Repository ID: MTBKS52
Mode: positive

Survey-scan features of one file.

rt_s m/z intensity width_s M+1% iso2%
619 261.226 7.4e1 8 27 -
619 677.380 7.1e1 6 - -
619 335.264 6.9e1 7 - -
619 366.152 6.6e1 7 - -
619 704.338 3.9e1 6 - -
619 733.307 2.6e1 8 - -
619 706.832 2.3e1 3 - -
619 702.349 1.9e1 4 - -
620 404.342 5.8e1 5 - -
620 701.360 3.6e1 6 - -
620 569.249 2.6e1 5 - -
620 243.215 2.1e1 4 - -
620 285.126 2.1e1 4 - -
620 368.646 2.0e1 4 - -
620 368.153 6.2e1 7 - -
620 571.251 2.8e1 3 - -
621 700.367 5.0e1 5 - -
621 704.840 2.9e1 5 - -
621 184.990 2.6e1 13 - -
621 678.382 2.3e1 6 - -
621 186.961 4.1e1 7 - -
621 366.656 3.4e1 4 - -
621 661.378 2.2e1 5 - -
621 474.255 1.6e1 4 - -
622 404.346 6.5e1 6 28 -
622 341.278 2.4e1 2 - -
623 391.326 2.6e1 5 - -
624 141.962 5.0e1 12 - -
624 376.314 4.1e1 11 - -
624 341.272 2.0e1 3 - -
625 381.267 6.1e1 6 27 -
625 128.953 3.5e1 10 - -
625 111.986 2.0e1 18 - -
625 158.009 1.9e1 12 - -
626 1032.536 2.5e1 7 - -
627 143.966 1.9e1 18 - -
627 1048.520 1.8e1 5 - -
628 213.152 2.2e1 5 - -
629 412.215 1.7e1 6 - -
629 492.277 3.6e1 5 - -
629 452.241 1.6e1 4 - -
630 128.957 4.7e1 9 - -
630 141.962 3.9e1 3 - -
630 139.992 3.6e1 11 - -
630 516.317 2.1e1 5 48 -
630 115.968 2.7e1 16 - -
630 617.251 1.9e1 5 - -
630 169.983 1.6e1 4 - -
632 141.966 4.7e1 17 - -
632 141.001 1.7e1 13 - -
633 779.313 2.2e1 5 - -
634 673.311 3.2e1 5 - -
634 1046.016 2.5e1 6 - -
634 735.297 1.9e1 7 - -
635 480.320 2.6e1 2 - -
635 1070.483 1.8e1 6 - -
635 287.121 1.7e1 4 - -
635 1373.788 1.7e1 4 - -
635 262.231 5.5e1 5 - -
635 1407.677 4.3e1 4 - -
635 368.653 3.6e1 4 - -
635 730.794 3.5e1 6 - -
635 731.799 3.3e1 5 - -
635 365.656 3.0e1 6 - -
635 741.293 1.9e1 5 63 -
635 1068.993 1.8e1 3 106 -
635 163.064 1.7e1 5 - -
635 499.320 1.7e1 5 - -
636 1353.763 7.5e1 4 86 32
636 702.350 5.0e1 6 - -
636 293.216 4.7e1 4 - -
636 728.302 3.6e1 4 69 -
636 286.128 3.5e1 5 - -
636 571.256 3.1e1 5 - -
636 1383.238 3.0e1 3 - -
636 568.240 2.7e1 5 - -
636 366.151 7.2e1 7 42 -
636 1375.741 6.2e1 5 82 41
636 715.334 5.9e1 4 - -
636 595.292 4.1e1 7 - -
636 734.302 3.0e1 5 - -
636 269.181 2.9e1 4 - -
636 1381.704 2.8e1 4 149 -
636 229.145 2.4e1 5 - -
636 471.278 1.8e1 5 - -
637 1042.521 7.5e1 6 90 -
637 1370.795 6.9e1 3 81 54
637 186.969 3.2e1 4 - -
637 285.126 3.1e1 8 - -
637 263.236 2.6e1 6 - -
637 1409.656 2.4e1 5 - -
637 1383.727 2.3e1 3 - -
637 726.292 2.2e1 6 - -
637 1042.020 1.8e1 6 - -
637 1271.648 1.7e1 5 - -
637 664.287 1.5e1 4 - -
637 1406.675 5.8e1 5 - -
637 715.342 5.0e1 6 - -
637 678.381 4.6e1 7 - -
637 728.292 3.1e1 3 - -
